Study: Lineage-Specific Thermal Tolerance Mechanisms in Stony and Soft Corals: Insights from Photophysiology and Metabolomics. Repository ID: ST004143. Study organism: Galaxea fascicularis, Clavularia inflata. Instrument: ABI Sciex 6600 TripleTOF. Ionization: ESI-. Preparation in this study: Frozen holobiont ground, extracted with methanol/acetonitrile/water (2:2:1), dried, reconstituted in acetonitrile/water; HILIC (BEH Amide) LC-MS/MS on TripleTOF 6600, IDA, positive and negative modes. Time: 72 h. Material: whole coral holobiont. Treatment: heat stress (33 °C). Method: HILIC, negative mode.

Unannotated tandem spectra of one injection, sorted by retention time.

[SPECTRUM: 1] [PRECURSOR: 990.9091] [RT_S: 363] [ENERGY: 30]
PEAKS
141.0164 -- 22;
704.9072 -- 13;
744.8834 -- 3;
744.9073 -- 25;
744.9338 -- 19;
764.9671 -- 7;
765.0236 -- 21;
786.9179 -- 24;
802.9454 -- 21;
826.9155 -- 100;
868.9403 -- 4;
908.8595 -- 7;
908.8883 -- 56;
908.9203 -- 9;
908.9537 -- 21;
929.0511 -- 8

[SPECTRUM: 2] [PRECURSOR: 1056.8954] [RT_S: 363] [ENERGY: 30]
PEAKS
141.0151 -- 14;
892.8865 -- 100;
912.8792 -- 13;
933.9358 -- 13;
974.8763 -- 67;
974.9007 -- 11;
974.9332 -- 33;
1056.8976 -- 14

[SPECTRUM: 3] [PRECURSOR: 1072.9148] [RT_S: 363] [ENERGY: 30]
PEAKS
141.0155 -- 13;
141.0280 -- 10;
786.9053 -- 45;
826.9295 -- 35;
884.9663 -- 16;
908.8921 -- 24;
908.9227 -- 36;
950.9190 -- 87;
950.9739 -- 8;
952.9915 -- 25;
966.9547 -- 100;
969.0132 -- 25;
990.9131 -- 93;
1010.8427 -- 64;
1054.9001 -- 26;
1072.9135 -- 18

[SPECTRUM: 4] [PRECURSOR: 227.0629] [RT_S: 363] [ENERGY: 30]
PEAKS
56.9963 -- 4;
59.0151 -- 100;
99.0059 -- 4;
109.0409 -- 4;
127.0523 -- 8;
128.0375 -- 3;
145.0617 -- 9

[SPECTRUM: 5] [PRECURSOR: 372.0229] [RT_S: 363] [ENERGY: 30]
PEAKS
59.0139 -- 93;
99.0076 -- 48;
100.9832 -- 19;
102.0592 -- 49;
141.0154 -- 92;
184.0604 -- 66;
188.9356 -- 100;
270.9370 -- 80;
294.9108 -- 83;
310.9240 -- 17

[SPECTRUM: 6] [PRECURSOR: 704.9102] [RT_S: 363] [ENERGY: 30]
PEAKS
141.0171 -- 5;
376.9095 -- 4;
458.9081 -- 36;
458.9362 -- 5;
540.9107 -- 100;
622.9172 -- 19

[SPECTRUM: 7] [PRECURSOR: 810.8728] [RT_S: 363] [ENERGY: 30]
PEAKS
141.0185 -- 50;
482.8711 -- 18;
564.8511 -- 14;
564.8777 -- 23;
564.8927 -- 6;
646.8321 -- 3;
646.8766 -- 100;
728.8657 -- 17;
728.8845 -- 38

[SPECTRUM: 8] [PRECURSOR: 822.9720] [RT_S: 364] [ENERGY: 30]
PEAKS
141.0155 -- 11;
328.9825 -- 6;
410.9880 -- 14;
450.9767 -- 21;
492.9857 -- 20;
516.9513 -- 18;
532.9800 -- 36;
533.0020 -- 11;
574.9876 -- 23;
576.9626 -- 11;
577.0000 -- 8;
598.9419 -- 12;
598.9623 -- 17;
614.9878 -- 100;
680.9545 -- 25;
696.9632 -- 18;
696.9896 -- 41;
716.9083 -- 8

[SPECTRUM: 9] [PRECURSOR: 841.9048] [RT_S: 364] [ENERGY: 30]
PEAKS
141.0167 -- 100

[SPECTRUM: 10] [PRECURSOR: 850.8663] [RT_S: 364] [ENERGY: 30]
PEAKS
59.0163 -- 14;
141.0164 -- 44;
522.8599 -- 47;
662.9127 -- 7;
686.8779 -- 100;
706.9169 -- 14;
706.9748 -- 7;
768.8615 -- 49;
768.8899 -- 67

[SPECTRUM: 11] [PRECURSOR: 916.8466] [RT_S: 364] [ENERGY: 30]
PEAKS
141.0146 -- 68;
752.8234 -- 33;
752.8783 -- 29;
834.8165 -- 88;
834.8552 -- 100;
916.8450 -- 40

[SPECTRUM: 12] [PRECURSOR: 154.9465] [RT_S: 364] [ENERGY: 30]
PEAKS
59.0145 -- 100;
76.9716 -- 4;
136.9388 -- 15

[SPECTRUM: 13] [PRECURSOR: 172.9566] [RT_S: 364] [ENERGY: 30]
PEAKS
76.9704 -- 6;
136.9366 -- 100;
154.9456 -- 6

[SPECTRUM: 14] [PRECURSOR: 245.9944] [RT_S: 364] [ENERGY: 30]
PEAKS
59.0139 -- 100

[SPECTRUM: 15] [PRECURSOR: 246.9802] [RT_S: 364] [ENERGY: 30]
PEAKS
59.0141 -- 100

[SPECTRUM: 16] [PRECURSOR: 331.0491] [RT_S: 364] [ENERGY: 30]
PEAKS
59.0139 -- 100;
99.0057 -- 13;
141.0173 -- 12;
164.9762 -- 3;
167.0387 -- 14;
186.9610 -- 10;
204.9702 -- 88;
246.9831 -- 9

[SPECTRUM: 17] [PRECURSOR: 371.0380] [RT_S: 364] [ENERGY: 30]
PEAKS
59.0141 -- 80;
188.9340 -- 39;
204.9669 -- 18;
206.9339 -- 100;
207.0385 -- 73;
270.9351 -- 16;
289.0723 -- 48;
352.9672 -- 24

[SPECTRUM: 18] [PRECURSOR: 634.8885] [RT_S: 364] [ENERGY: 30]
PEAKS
141.0170 -- 6;
246.9784 -- 6;
305.0227 -- 11;
306.9915 -- 6;
328.9811 -- 100;
345.0148 -- 12;
388.9848 -- 11;
410.9853 -- 60;
446.9325 -- 3;
470.9907 -- 7;
528.9310 -- 10

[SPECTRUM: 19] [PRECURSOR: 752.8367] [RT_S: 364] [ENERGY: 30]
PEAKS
59.0132 -- 6;
141.0144 -- 18;
506.8426 -- 6;
588.8327 -- 61;
670.8369 -- 100;
670.8659 -- 6

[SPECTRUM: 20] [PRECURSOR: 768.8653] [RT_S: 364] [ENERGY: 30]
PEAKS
156.0238 -- 3;
416.9153 -- 5;
482.8730 -- 22;
522.8493 -- 39;
580.8984 -- 53;
604.8502 -- 15;
604.8706 -- 70;
604.9393 -- 12;
624.9998 -- 37;
662.9147 -- 51;
686.8787 -- 100;
706.9785 -- 20

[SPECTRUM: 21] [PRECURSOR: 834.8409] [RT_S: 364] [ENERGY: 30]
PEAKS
141.0158 -- 27;
670.8253 -- 88;
670.8635 -- 12;
752.8372 -- 100;
772.7583 -- 51

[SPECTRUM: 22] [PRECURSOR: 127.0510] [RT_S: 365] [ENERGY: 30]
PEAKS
45.0016 -- 100

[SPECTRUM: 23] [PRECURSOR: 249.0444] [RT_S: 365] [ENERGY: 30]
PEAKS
59.0145 -- 100;
99.0036 -- 10;
167.0435 -- 11

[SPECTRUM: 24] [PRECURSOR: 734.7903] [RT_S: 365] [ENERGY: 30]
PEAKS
141.0182 -- 6;
612.8026 -- 17;
612.8182 -- 13;
652.7926 -- 100;
672.9091 -- 18;
734.7960 -- 57

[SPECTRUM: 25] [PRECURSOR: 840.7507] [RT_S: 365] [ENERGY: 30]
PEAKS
758.7384 -- 19;
758.7698 -- 100;
758.7937 -- 12

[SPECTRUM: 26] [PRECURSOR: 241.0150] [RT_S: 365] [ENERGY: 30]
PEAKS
59.0132 -- 100;
99.9454 -- 11;
114.9700 -- 61;
115.0230 -- 18;
145.0578 -- 7;
158.9605 -- 57;
159.0118 -- 64

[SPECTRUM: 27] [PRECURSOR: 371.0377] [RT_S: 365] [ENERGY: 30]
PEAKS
59.0155 -- 58;
166.9436 -- 28;
167.0361 -- 28;
167.0464 -- 76;
188.9423 -- 44;
206.9273 -- 46;
206.9380 -- 46;
288.8726 -- 91;
288.8909 -- 100;
288.8988 -- 18;
352.8576 -- 20

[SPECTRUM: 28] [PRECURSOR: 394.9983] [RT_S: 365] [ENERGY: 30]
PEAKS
59.0140 -- 15;
141.0144 -- 6;
162.9526 -- 7;
167.0429 -- 14;
188.9401 -- 100;
207.0372 -- 50;
270.9328 -- 20;
270.9477 -- 45;
272.9101 -- 37;
273.0106 -- 41;
287.9919 -- 15;
288.8943 -- 32;
289.0419 -- 12;
312.8953 -- 22

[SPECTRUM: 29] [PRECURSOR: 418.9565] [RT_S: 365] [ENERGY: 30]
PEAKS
188.9415 -- 10;
273.0107 -- 11;
294.9019 -- 100;
312.9412 -- 4;
312.9946 -- 7;
361.9397 -- 4;
378.8682 -- 13

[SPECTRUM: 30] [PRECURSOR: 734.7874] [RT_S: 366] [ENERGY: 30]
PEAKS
59.0169 -- 4;
652.7866 -- 100;
652.8648 -- 13;
716.7820 -- 14

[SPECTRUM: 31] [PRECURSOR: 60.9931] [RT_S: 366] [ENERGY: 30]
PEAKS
42.0006 -- 100

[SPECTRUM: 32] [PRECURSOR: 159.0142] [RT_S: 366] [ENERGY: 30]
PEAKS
59.0140 -- 100;
116.9278 -- 6

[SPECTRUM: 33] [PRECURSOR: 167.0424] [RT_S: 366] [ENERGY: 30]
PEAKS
41.9998 -- 50;
59.0116 -- 9;
59.9860 -- 100;
60.9931 -- 31;
82.9739 -- 70;
120.9288 -- 14;
120.9416 -- 17

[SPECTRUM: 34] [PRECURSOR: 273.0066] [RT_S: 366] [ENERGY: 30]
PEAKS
82.9772 -- 4;
150.0185 -- 5;
167.0459 -- 15;
188.9383 -- 100

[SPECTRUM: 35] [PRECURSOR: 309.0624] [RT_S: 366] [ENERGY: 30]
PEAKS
59.0140 -- 57;
99.0055 -- 5;
109.0464 -- 7;
127.0496 -- 46;
141.0146 -- 48;
144.9795 -- 4;
145.0605 -- 100;
164.9743 -- 6

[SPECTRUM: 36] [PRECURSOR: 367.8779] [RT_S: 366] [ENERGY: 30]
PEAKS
61.9868 -- 15;
82.9755 -- 27;
188.9374 -- 80;
240.9434 -- 15;
294.8963 -- 100;
294.9156 -- 75

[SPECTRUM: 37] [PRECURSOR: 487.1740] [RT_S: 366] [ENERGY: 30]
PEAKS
113.0217 -- 4;
127.0560 -- 4;
145.0606 -- 100;
240.9621 -- 64;
241.0131 -- 17;
322.9658 -- 26;
402.8693 -- 43

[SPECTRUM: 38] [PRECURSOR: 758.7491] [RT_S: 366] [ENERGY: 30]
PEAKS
717.7699 -- 42;
758.7599 -- 100

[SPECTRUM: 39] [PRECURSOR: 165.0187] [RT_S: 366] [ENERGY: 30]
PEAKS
59.0143 -- 100

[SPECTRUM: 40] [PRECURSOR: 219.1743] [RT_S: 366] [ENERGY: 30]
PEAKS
219.1734 -- 100

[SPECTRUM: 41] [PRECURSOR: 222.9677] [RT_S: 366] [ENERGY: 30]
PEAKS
59.0142 -- 100

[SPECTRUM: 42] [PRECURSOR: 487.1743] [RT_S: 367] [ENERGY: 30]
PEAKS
113.0266 -- 9;
119.0328 -- 9;
127.0512 -- 22;
145.0624 -- 100;
159.0111 -- 21;
161.0417 -- 11;
161.0501 -- 5;
240.9601 -- 21;
241.0262 -- 4;
322.9592 -- 10;
402.8700 -- 28

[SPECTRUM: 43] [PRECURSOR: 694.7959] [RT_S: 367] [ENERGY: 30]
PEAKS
612.7875 -- 42;
612.8056 -- 100;
612.8355 -- 21;
612.8610 -- 5

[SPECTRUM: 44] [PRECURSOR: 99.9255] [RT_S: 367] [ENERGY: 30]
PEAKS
60.0184 -- 100

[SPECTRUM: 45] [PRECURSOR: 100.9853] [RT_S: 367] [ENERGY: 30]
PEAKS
56.9960 -- 24;
60.9929 -- 100

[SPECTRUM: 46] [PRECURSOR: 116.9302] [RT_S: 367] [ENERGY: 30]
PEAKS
59.0165 -- 9;
76.9710 -- 7;
99.9277 -- 100

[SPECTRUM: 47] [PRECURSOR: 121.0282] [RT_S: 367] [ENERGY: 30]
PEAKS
59.0160 -- 100;
60.0173 -- 84;
61.0186 -- 51;
61.0223 -- 34

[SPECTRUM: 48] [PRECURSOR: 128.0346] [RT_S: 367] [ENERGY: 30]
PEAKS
45.9917 -- 100

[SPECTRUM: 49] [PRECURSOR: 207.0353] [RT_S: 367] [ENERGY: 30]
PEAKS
41.9977 -- 46;
56.9960 -- 72;
59.9879 -- 18;
61.0194 -- 19;
82.9751 -- 22;
119.0297 -- 13;
122.9556 -- 53;
127.0489 -- 54;
150.0146 -- 15;
150.0266 -- 44;
167.0420 -- 100

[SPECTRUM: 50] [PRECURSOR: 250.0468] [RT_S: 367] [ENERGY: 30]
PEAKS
145.0597 -- 46;
168.0536 -- 100

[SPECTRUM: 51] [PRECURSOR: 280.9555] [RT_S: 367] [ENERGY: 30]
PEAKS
59.0148 -- 28;
116.9521 -- 100;
117.0036 -- 17

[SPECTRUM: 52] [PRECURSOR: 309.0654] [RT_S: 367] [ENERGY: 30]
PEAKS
59.0161 -- 49;
109.0376 -- 20;
127.0494 -- 24;
141.0144 -- 28;
144.9828 -- 43;
145.0600 -- 100;
145.0770 -- 23;
164.9721 -- 24;
210.0323 -- 24

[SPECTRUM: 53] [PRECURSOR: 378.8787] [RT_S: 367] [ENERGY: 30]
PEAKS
59.0143 -- 4;
150.0166 -- 11;
167.0452 -- 71;
188.9387 -- 68;
228.9117 -- 71;
255.9785 -- 51;
272.9074 -- 96;
273.0050 -- 19;
294.9040 -- 100;
334.8832 -- 91;
378.8839 -- 45

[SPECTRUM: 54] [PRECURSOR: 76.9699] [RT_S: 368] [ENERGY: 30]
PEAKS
59.9701 -- 100;
76.9729 -- 96

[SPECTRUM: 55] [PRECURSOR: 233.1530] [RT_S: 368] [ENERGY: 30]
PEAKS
136.9366 -- 49;
154.9457 -- 76;
196.9025 -- 39;
233.1556 -- 100

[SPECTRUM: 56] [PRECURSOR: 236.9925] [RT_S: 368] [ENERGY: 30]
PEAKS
59.0126 -- 16;
116.9289 -- 23;
158.9602 -- 100

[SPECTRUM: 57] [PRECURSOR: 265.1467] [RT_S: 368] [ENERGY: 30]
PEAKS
96.9592 -- 100;
100.9756 -- 30;
138.9324 -- 55;
182.9186 -- 69;
265.1430 -- 100

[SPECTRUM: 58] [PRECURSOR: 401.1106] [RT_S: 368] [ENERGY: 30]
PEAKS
71.0122 -- 5;
113.0187 -- 4;
139.0332 -- 3;
188.9385 -- 32;
197.0901 -- 5;
241.0709 -- 29;
294.9055 -- 100

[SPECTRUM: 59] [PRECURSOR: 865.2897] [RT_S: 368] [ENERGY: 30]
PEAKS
719.2217 -- 100;
865.2876 -- 6

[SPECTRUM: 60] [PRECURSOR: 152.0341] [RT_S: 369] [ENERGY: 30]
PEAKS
122.0384 -- 100

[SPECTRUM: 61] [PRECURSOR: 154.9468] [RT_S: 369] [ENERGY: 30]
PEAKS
59.0139 -- 100;
76.9700 -- 8;
136.9342 -- 9

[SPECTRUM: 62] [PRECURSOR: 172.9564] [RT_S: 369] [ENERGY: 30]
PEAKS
59.0142 -- 3;
76.9709 -- 7;
136.9368 -- 100;
154.9459 -- 12

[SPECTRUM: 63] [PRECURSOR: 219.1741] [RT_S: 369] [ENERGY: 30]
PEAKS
59.0155 -- 6;
219.1733 -- 100

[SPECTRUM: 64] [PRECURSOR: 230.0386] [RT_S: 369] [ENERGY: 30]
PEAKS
56.9953 -- 9;
61.9899 -- 100;
109.0397 -- 12;
127.0528 -- 28;
128.0329 -- 9;
145.0571 -- 46;
168.0462 -- 20

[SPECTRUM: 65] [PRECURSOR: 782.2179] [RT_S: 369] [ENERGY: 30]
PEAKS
61.9877 -- 16;
722.2331 -- 13;
782.2283 -- 100

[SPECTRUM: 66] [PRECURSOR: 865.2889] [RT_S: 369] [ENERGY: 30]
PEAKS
719.2224 -- 100;
865.2899 -- 9

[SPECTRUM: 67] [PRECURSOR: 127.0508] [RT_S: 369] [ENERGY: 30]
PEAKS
42.0009 -- 100

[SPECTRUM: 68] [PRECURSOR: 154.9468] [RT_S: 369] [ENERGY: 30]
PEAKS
59.0144 -- 100;
76.9687 -- 5

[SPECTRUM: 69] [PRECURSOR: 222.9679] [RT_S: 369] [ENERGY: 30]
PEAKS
59.0142 -- 100;
100.9734 -- 6;
116.9542 -- 3;
138.9277 -- 5;
182.9188 -- 3

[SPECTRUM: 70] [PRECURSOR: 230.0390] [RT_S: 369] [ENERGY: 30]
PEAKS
61.9890 -- 100;
82.9770 -- 7;
127.0590 -- 23;
151.0212 -- 10;
167.0417 -- 10;
168.0407 -- 18

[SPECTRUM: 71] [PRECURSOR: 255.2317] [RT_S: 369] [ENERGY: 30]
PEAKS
154.9468 -- 100

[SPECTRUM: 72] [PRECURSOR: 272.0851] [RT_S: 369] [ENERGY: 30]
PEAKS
74.0228 -- 17;
104.0336 -- 10;
104.0407 -- 20;
109.0388 -- 46;
127.0482 -- 100;
145.0629 -- 36

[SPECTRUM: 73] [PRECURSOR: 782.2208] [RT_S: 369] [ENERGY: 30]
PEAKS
61.9891 -- 12;
719.2185 -- 7;
722.2299 -- 5;
722.2538 -- 3;
779.7237 -- 3;
782.2142 -- 100

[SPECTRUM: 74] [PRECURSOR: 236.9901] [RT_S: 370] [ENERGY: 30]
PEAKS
114.9723 -- 6;
116.9276 -- 6;
158.9604 -- 100
